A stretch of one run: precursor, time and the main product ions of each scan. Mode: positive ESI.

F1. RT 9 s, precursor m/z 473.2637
# Mass,relative abundance
59.0630,100
301.1313,31
361.1787,32
368.9819,10
412.8829,8
412.9789,11
417.2436,13
454.8860,8

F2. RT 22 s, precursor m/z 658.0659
# Mass,relative abundance
112.8953,100
114.8932,44
268.8315,43
292.8728,42
318.7177,47
320.7162,67
336.6907,39
508.5605,37
526.5410,60
584.5012,36

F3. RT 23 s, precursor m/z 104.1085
# Mass,relative abundance
58.0668,40
59.0742,4
60.0824,54
104.1053,100

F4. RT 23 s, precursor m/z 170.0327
# Mass,relative abundance
93.0570,2
100.1139,2
152.0224,33
170.0327,100

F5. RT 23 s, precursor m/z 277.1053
# Mass,relative abundance
112.8961,100
136.9413,7
277.1042,89

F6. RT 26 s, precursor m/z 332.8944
# Mass,relative abundance
136.9403,100
234.9174,69
332.8946,30

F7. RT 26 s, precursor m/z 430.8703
# Mass,relative abundance
136.9405,70
234.9175,100
332.8949,95
430.8708,29

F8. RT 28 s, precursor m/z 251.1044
# Mass,relative abundance
69.0360,4
121.0280,7
149.0248,17
149.0611,20
191.1409,5
205.0959,7
205.1224,13
205.1355,4
233.1193,15
251.1039,100

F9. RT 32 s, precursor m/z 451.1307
# Mass,relative abundance
75.1015,1
88.1120,2
331.1302,1
352.8955,1
353.1093,2
353.1597,1
364.2636,2
376.2627,3
395.0916,1
451.1334,100

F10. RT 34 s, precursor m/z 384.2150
# Mass,relative abundance
59.0630,15
81.0708,1
149.1301,2
302.1318,2
302.1464,1
349.1453,1
349.2297,1
367.1960,1
367.2739,3
384.2162,100

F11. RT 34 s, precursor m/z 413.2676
# Mass,relative abundance
88.1128,28
338.1731,2
352.8762,2
378.2059,3
378.2236,1
396.2279,10
413.2667,100

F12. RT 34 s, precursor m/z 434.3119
# Mass,relative abundance
59.0633,12
119.0864,2
120.0889,2
135.0782,1
136.0847,1
376.2604,2
417.2153,14
434.3120,100

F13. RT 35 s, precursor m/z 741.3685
# Mass,relative abundance
414.2126,100
415.2173,13
416.2147,30
741.3599,31

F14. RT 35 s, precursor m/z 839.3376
# Mass,relative abundance
425.1357,28
453.1664,100
463.3626,16
464.3657,19
839.3354,23

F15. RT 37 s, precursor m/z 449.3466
# Mass,relative abundance
74.0987,11
133.0678,1
280.1157,1
293.1795,1
318.3081,1
351.1572,1
358.2494,1
376.2583,12
432.2012,1
449.3473,100

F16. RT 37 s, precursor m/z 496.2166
# Mass,relative abundance
398.2448,13
414.2159,100
496.2197,12

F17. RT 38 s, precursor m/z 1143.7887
# Mass,relative abundance
376.2593,41
393.2859,79
751.5103,25
768.5375,100
1143.7878,34

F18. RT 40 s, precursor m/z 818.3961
# Mass,relative abundance
119.0861,8
281.1306,10
387.1815,26
404.2015,19
415.2131,100
432.2415,59
633.5782,27

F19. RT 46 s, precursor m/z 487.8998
# Mass,relative abundance
58.0690,4
140.1415,7
300.2768,46
321.2680,3
347.2892,4
348.3009,6
376.2620,21
460.4117,31
471.1914,3
487.9022,100

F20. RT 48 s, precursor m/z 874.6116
# Mass,relative abundance
460.4114,100
689.6450,20
874.6198,63

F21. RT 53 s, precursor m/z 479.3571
# Mass,relative abundance
88.1123,11
103.1291,1
200.2030,2
201.2118,3
392.2436,2
397.2541,2
417.1611,2
419.2061,1
444.3263,1
479.3551,100

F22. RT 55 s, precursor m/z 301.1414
# Mass,relative abundance
58.0679,6
140.1423,4
141.1464,1
209.1497,1
210.1487,1
235.1662,1
236.1654,1
264.2337,2
283.2284,1
301.1407,100

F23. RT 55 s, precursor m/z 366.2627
# Mass,relative abundance
88.1134,100
279.0972,6
366.2627,35

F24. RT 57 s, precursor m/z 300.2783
# Mass,relative abundance
58.0677,14
140.1434,13
209.1492,7
235.1668,7
263.7307,5
265.2217,5
275.1986,3
282.3127,3
283.2239,5
300.2759,100

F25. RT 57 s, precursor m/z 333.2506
# Mass,relative abundance
149.0581,18
150.0582,8
208.0345,16
219.1700,10
223.0601,7
224.0592,17
271.2403,10
315.1270,13
316.1313,6
333.2518,100

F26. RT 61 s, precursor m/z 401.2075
# Mass,relative abundance
59.0636,100
88.1134,81
89.1164,26
271.0861,8
319.1182,14
319.2285,6
341.0981,17
383.2787,7
384.2327,6
384.2904,15

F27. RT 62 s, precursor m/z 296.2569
# Mass,relative abundance
149.0234,100
205.0860,14
279.1575,23
296.2559,23

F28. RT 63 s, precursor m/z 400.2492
# Mass,relative abundance
88.1135,61
199.0737,12
200.0766,5
212.2507,3
299.1596,9
300.1593,9
318.1202,4
400.2540,100

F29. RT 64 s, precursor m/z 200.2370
# Mass,relative abundance
54.9883,7
98.9763,100
140.0035,21
158.9965,11
159.0326,7
200.2383,63

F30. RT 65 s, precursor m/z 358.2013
# Mass,relative abundance
184.1176,4
256.9608,18
284.2362,31
285.2393,100
341.0923,47
341.2494,5
341.3009,5
358.1992,12

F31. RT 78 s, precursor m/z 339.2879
# Mass,relative abundance
59.0640,31
121.0292,27
149.0610,100
149.0953,36
158.9950,28
189.1246,23
211.1240,24
256.9627,36
267.1365,32
321.1851,25

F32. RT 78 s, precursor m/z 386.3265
# Mass,relative abundance
59.0640,15
85.0370,7
327.0787,33
333.3022,12
351.3199,11
368.3643,8
369.1262,22
369.2560,8
369.2814,20
386.3257,100

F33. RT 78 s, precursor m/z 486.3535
# Mass,relative abundance
59.0621,2
88.1130,47
375.2758,3
384.0889,4
399.2421,11
427.2322,4
451.3499,2
486.3504,100

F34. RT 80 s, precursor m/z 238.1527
# Mass,relative abundance
87.0428,6
179.1597,17
196.0808,13
196.1088,52
196.1490,22
196.9177,35
196.9524,9
220.1402,5
221.1476,18
238.1544,100

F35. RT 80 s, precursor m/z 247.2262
# Mass,relative abundance
107.0452,32
115.0567,14
121.0291,100
135.0817,43
148.0825,12
149.0591,81
177.0937,37
177.1281,13
229.1544,60
230.1496,50

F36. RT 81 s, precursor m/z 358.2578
# Mass,relative abundance
193.1217,13
221.1146,13
253.1466,21
256.9656,48
281.2118,37
285.2422,22
309.2044,100
341.0933,93
341.2684,12
358.2564,40

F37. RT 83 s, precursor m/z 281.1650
# Mass,relative abundance
121.0311,5
122.0333,4
149.0233,52
150.0263,84
151.0289,100
206.0875,6
207.0910,21
281.1670,34

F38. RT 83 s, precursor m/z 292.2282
# Mass,relative abundance
107.0845,17
118.0845,11
135.1155,44
153.1260,46
215.1475,15
257.1878,20
257.2039,20
275.2048,100
275.2553,13
292.2299,64

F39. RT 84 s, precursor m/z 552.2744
# Mass,relative abundance
120.9649,3
164.0060,3
274.2625,2
367.2812,36
411.2409,3
411.2609,4
463.2071,7
509.2055,9
509.2225,18
552.2747,100

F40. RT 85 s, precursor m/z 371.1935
# Mass,relative abundance
57.0803,7
59.0641,100
255.2025,20
256.2092,10
267.0027,15
286.2360,5
286.2522,21
287.2087,16
314.2774,41
336.2087,11

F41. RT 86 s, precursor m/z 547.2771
# Mass,relative abundance
59.0636,8
184.0734,15
248.2094,5
291.2335,5
292.2341,8
404.2271,7
404.2428,5
529.3654,12
530.3750,66
547.2775,100

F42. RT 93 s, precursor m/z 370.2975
# Mass,relative abundance
121.0684,19
165.0923,21
227.1282,100
285.2423,17
312.2835,12
313.2793,17
335.2968,14
353.2654,36
353.2852,18
370.2964,78

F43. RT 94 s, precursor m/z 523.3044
# Mass,relative abundance
184.0744,100
185.0757,26
505.3464,4
523.3068,53

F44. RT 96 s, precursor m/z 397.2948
# Mass,relative abundance
59.0634,16
191.1001,11
271.1566,30
295.1673,9
337.1623,19
361.3087,10
397.2985,100

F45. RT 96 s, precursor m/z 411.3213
# Mass,relative abundance
57.0718,14
59.0628,100
121.0312,21
135.0791,29
149.0581,23
177.1304,34
217.0533,28
351.2265,95
352.2166,35
393.2502,38

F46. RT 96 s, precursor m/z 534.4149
# Mass,relative abundance
104.1064,7
256.2646,6
256.2920,4
457.2686,1
475.2253,31
532.6024,2
534.4123,100

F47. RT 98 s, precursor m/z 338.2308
# Mass,relative abundance
59.0635,100
60.0667,22
60.0842,24
105.0407,8
111.1213,9
164.1160,11
216.1429,10
233.1543,22
280.2621,21
321.2909,16

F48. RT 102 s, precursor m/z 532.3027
# Mass,relative abundance
146.9802,14
254.2837,10
327.2865,14
390.3043,6
391.2859,100
473.2624,75
515.3133,5
515.3723,7

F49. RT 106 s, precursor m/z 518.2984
# Mass,relative abundance
145.0683,13
159.0637,26
240.2660,21
313.2732,11
321.1686,43
381.2983,26
441.3182,17
457.2003,43
459.2490,100
483.2511,13

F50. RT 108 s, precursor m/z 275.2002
# Mass,relative abundance
111.1181,3
121.0298,34
135.0825,3
149.0600,65
173.0974,8
240.1062,4
256.9729,8
257.1953,5
275.2008,100

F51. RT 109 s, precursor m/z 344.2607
# Mass,relative abundance
174.9917,3
215.0275,3
240.2681,8
255.2149,3
298.2565,7
327.0042,3
327.0786,30
327.2019,3
327.2326,4
344.2590,100

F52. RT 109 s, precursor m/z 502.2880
# Mass,relative abundance
164.0076,3
339.2866,4
339.2982,4
405.3604,11
422.3683,5
441.2373,5
443.2454,8
459.2435,43
485.3651,5
502.2857,100

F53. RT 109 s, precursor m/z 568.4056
# Mass,relative abundance
184.0728,28
510.3532,100
568.4053,19

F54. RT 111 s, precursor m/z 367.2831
# Mass,relative abundance
88.1129,36
89.1164,12
109.1030,1
121.0324,4
203.1482,2
254.2949,2
280.0995,2
322.3012,4
349.3107,3
367.2794,100

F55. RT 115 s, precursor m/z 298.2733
# Mass,relative abundance
149.0275,6
150.0252,18
151.0266,21
206.0921,6
256.9657,14
280.2696,16
280.3008,7
281.2448,7
281.2709,12
298.2714,100

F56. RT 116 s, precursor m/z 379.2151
# Mass,relative abundance
100.1140,5
232.0800,11
250.0829,11
319.1953,100

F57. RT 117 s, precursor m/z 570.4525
# Mass,relative abundance
184.0719,8
371.2249,17
494.3397,5
511.2868,4
511.3626,20
512.3592,97
540.3136,6
570.4510,100

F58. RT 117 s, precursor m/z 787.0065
# Mass,relative abundance
473.2639,19
532.3351,100
787.0111,31

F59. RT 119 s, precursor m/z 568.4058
# Mass,relative abundance
184.0736,10
492.3447,7
510.3553,100
568.4084,16

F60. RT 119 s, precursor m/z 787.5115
# Mass,relative abundance
473.2635,20
474.2666,7
532.3327,100
533.3408,42
787.5095,43

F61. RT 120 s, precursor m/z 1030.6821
# Mass,relative abundance
510.3560,5
532.3344,3
776.0070,1
952.5983,1
1019.7037,17
1020.6956,1
1030.6849,100

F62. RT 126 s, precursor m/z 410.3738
# Mass,relative abundance
59.0631,22
132.1392,4
352.3198,2
369.2166,3
375.2392,1
410.3734,100

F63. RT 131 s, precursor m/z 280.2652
# Mass,relative abundance
121.0291,5
149.0236,100
150.0269,97
205.0863,6
206.0893,18

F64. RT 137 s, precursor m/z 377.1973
# Mass,relative abundance
217.0578,7
256.9659,26
261.0671,8
295.1943,100
295.2224,4
313.2022,6
317.0307,4
317.1770,4
336.2234,9
377.1945,81

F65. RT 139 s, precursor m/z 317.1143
# Mass,relative abundance
59.0608,2
103.1334,1
196.9258,3
256.9693,11
317.1142,100

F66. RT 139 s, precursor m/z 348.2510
# Mass,relative abundance
98.9839,8
123.0825,6
157.1040,5
239.2326,25
281.2466,10
313.2585,15
313.2829,12
331.0100,30
331.2862,52
348.2544,100

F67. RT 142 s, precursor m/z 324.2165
# Mass,relative abundance
149.0245,32
205.0818,14
279.1573,39
289.1707,6
289.2086,2
289.2560,3
306.2940,2
307.2156,3
307.2754,2
324.2208,100

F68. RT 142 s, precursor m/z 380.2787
# Mass,relative abundance
102.1292,100
149.0276,6
251.0499,14
279.1568,6
321.2069,6
380.2788,48

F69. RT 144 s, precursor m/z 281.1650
# Mass,relative abundance
149.0228,53
150.0266,71
151.0284,100
205.0898,5
206.0883,7
207.0896,17
281.1689,30

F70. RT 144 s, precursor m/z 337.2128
# Mass,relative abundance
59.0631,100
310.3073,5
337.2100,84

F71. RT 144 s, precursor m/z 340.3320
# Mass,relative abundance
55.0579,6
59.0627,68
88.1137,12
119.0878,4
127.0895,6
238.1725,6
282.2783,100
298.3181,6
299.1744,6
323.2999,17

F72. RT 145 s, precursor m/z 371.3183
# Mass,relative abundance
59.0627,100
118.0842,9
242.1494,14
242.1649,11
268.2703,9
312.2260,10
353.2814,25
353.3646,44
354.3204,22
354.3394,13

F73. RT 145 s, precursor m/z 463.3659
# Mass,relative abundance
88.1136,6
301.1386,6
403.2119,100
463.3661,65

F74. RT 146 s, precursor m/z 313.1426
# Mass,relative abundance
91.0554,68
95.0867,5
149.0232,100
170.0917,5
205.0887,31
255.2851,4
295.2733,5
313.1427,57

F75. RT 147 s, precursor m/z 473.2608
# Mass,relative abundance
59.0623,16
85.0381,4
88.1152,4
195.0649,3
301.1355,8
413.2957,9
415.2723,4
455.9799,2
456.3839,2
473.2630,100

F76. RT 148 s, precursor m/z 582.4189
# Mass,relative abundance
184.0738,6
300.2892,14
302.1380,11
327.0716,8
327.2255,14
520.2650,9
522.2900,8
524.3677,100
524.4490,4
565.3177,6

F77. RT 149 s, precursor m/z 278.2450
# Mass,relative abundance
98.9802,4
149.0231,22
158.0108,11
205.0889,5
218.0414,3
237.0829,2
243.1217,7
260.2430,1
261.2370,3
278.2452,100

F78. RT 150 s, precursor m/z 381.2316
# Mass,relative abundance
102.1302,7
321.2100,100
322.2105,5
363.3280,6
381.2331,23

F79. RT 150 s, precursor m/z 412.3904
# Mass,relative abundance
59.0635,23
88.1152,6
371.2259,48
376.3208,26
377.3343,15
395.2558,6
395.3007,6
395.3329,10
395.3849,11
412.3856,100

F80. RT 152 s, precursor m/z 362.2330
# Mass,relative abundance
163.0748,6
277.1996,17
309.2530,12
321.2101,100
327.2515,39
345.2258,16
345.2716,37
362.2293,32

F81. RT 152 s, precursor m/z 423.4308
# Mass,relative abundance
140.1454,7
270.2711,3
321.2024,4
321.2212,2
322.2156,21
363.3094,2
382.2506,2
405.3474,6
406.3596,2
423.4309,100

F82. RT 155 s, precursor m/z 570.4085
# Mass,relative abundance
292.2659,4
300.3177,6
301.1445,100
510.3724,5
570.4122,48

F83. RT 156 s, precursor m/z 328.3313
# Mass,relative abundance
59.0632,97
270.2773,13
310.3114,32
310.3561,5
311.2925,18
328.3307,100

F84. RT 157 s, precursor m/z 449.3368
# Mass,relative abundance
59.0623,38
344.9097,11
431.3421,8
449.3398,100

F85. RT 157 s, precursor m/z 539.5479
# Mass,relative abundance
184.0755,10
270.2782,100
479.1814,4
503.4658,64
539.5488,30

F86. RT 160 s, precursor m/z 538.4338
# Mass,relative abundance
184.0734,52
281.0551,4
389.3518,5
397.3241,10
480.2712,5
502.4557,100

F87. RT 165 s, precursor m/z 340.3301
# Mass,relative abundance
59.0630,100
60.0828,4
282.2792,10
305.2438,7
305.2865,8
322.3089,5
322.3456,99
323.2098,7
323.2897,44

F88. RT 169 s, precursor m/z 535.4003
# Mass,relative abundance
256.2997,92
257.3023,100
526.8839,15
535.3969,57

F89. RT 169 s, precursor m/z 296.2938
# Mass,relative abundance
149.0233,100
205.0865,17
279.1596,19
296.2943,23

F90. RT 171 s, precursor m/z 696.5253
# Mass,relative abundance
256.3055,2
309.2785,30
335.2982,2
581.5314,4
636.3727,2
664.4557,4
679.3433,2
679.4942,13
694.2944,2
696.5226,100

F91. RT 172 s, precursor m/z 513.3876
# Mass,relative abundance
133.0849,9
177.1142,2
240.2323,10
384.2356,4
452.2180,3
453.2180,4
496.3554,5
504.8722,27
505.3873,5
513.3861,100

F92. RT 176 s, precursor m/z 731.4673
# Mass,relative abundance
247.2051,4
291.2354,7
658.3273,4
659.8724,8
671.1742,3
714.4085,5
722.9496,76
722.9939,4
723.4508,4
731.4653,100

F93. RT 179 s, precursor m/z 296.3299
# Mass,relative abundance
149.0234,100
205.0846,21
279.1588,17
296.3306,20

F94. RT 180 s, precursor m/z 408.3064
# Mass,relative abundance
149.0239,71
192.1325,19
221.1742,48
250.1789,91
279.1558,18
362.3081,23
391.2696,31
391.2883,68
391.3536,20
408.3020,100

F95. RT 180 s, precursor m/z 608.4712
# Mass,relative abundance
256.3042,13
257.3065,5
296.3306,7
309.2761,82
591.3702,14
591.4514,25
591.4807,10
608.4651,100

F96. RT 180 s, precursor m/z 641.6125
# Mass,relative abundance
256.2992,100
641.6136,39

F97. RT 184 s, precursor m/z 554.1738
# Mass,relative abundance
207.0341,8
223.0625,20
266.9979,13
281.0519,16
297.0841,5
355.0687,59
371.1001,100
519.1434,6
537.1474,10
554.1733,37

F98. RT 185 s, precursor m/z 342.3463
# Mass,relative abundance
59.0634,13
301.1403,100
324.3653,10
325.3069,7

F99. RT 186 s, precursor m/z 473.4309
# Mass,relative abundance
59.0633,100
88.1103,6
88.1167,16
282.3142,21
473.4367,100

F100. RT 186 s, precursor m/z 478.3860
# Mass,relative abundance
88.1134,100
167.9924,5
309.2136,5
461.2589,10
478.3823,94

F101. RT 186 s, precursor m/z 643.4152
# Mass,relative abundance
165.0894,5
247.2032,4
291.2297,6
302.1510,4
365.1267,5
365.3036,5
571.8235,8
634.8955,93
635.4009,6
643.4117,100

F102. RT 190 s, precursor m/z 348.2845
# Mass,relative abundance
113.0591,14
176.9871,16
307.2898,17
313.2749,69
330.3015,34
331.0126,22
331.1841,17
331.2856,13
331.2946,14
348.2852,100

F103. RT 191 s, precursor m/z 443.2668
# Mass,relative abundance
309.2103,79
323.2250,31
383.2458,17
443.2683,100

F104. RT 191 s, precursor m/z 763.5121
# Mass,relative abundance
309.2101,13
383.2469,6
401.2567,5
419.2235,6
475.2971,2
635.4899,8
653.4970,13
690.4645,2
727.5366,22
763.5087,100

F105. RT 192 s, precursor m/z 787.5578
# Mass,relative abundance
309.2091,18
383.2455,7
401.2550,4
443.2659,74
635.4952,7
653.5043,7
727.5375,32
787.5560,100

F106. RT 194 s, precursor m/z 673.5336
# Mass,relative abundance
329.2421,100
367.2817,21
389.2640,8
673.5366,84

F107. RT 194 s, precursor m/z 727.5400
# Mass,relative abundance
309.2076,10
383.2493,6
443.2675,17
667.5122,100
727.5342,12

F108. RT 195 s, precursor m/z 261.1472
# Mass,relative abundance
98.9755,100
99.9759,67
107.0509,26
147.1074,62
148.1039,57
159.0049,32
159.0339,16
160.0063,8
160.0367,89
175.1271,25

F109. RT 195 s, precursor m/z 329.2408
# Mass,relative abundance
69.0721,4
98.9855,7
174.9953,5
175.1103,3
176.9900,5
186.0993,4
311.3075,3
311.3446,6
312.3131,12
329.2421,100

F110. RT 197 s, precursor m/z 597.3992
# Mass,relative abundance
219.1740,100
270.3034,24
271.3226,8
301.1421,8
318.1350,12
319.1029,19
597.3959,98

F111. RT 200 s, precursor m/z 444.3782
# Mass,relative abundance
59.0632,29
185.1153,6
270.3247,3
309.2031,9
310.2141,16
324.2324,3
384.2544,6
427.3764,10
444.3778,100

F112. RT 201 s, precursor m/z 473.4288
# Mass,relative abundance
59.0632,39
88.1126,39
128.9521,8
413.2640,100
413.2849,28
414.2548,19
417.2377,5
473.4306,67

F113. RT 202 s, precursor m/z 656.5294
# Mass,relative abundance
89.0639,1
133.0847,2
270.3178,29
271.3175,28
596.3085,3
603.5147,5
621.4830,5
639.3616,5
639.5045,11
656.5294,100

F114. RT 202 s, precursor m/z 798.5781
# Mass,relative abundance
149.0221,14
270.3125,5
391.2841,100
408.3105,5
413.2628,5
798.5802,23

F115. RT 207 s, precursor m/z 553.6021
# Mass,relative abundance
270.3151,100
553.6019,17

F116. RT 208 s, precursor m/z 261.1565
# Mass,relative abundance
98.9753,100
99.9780,29
140.0011,24
141.0061,15
158.9974,38
159.0350,33
159.9966,14
201.0184,22
201.0584,18
227.2080,17

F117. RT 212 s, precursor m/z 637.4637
# Mass,relative abundance
89.0639,2
133.0864,4
177.1090,2
221.1381,2
298.3126,2
340.3613,16
496.4123,2
628.9542,13
635.4388,2
637.4683,100

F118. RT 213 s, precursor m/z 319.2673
# Mass,relative abundance
97.0972,3
175.1072,15
258.9623,7
301.1932,2
319.2631,100

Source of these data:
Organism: Mus musculus
Treatment: high-fat diet
Material: dorsal root ganglia
Strain: C57BL/6
Time: 16 weeks of age
Data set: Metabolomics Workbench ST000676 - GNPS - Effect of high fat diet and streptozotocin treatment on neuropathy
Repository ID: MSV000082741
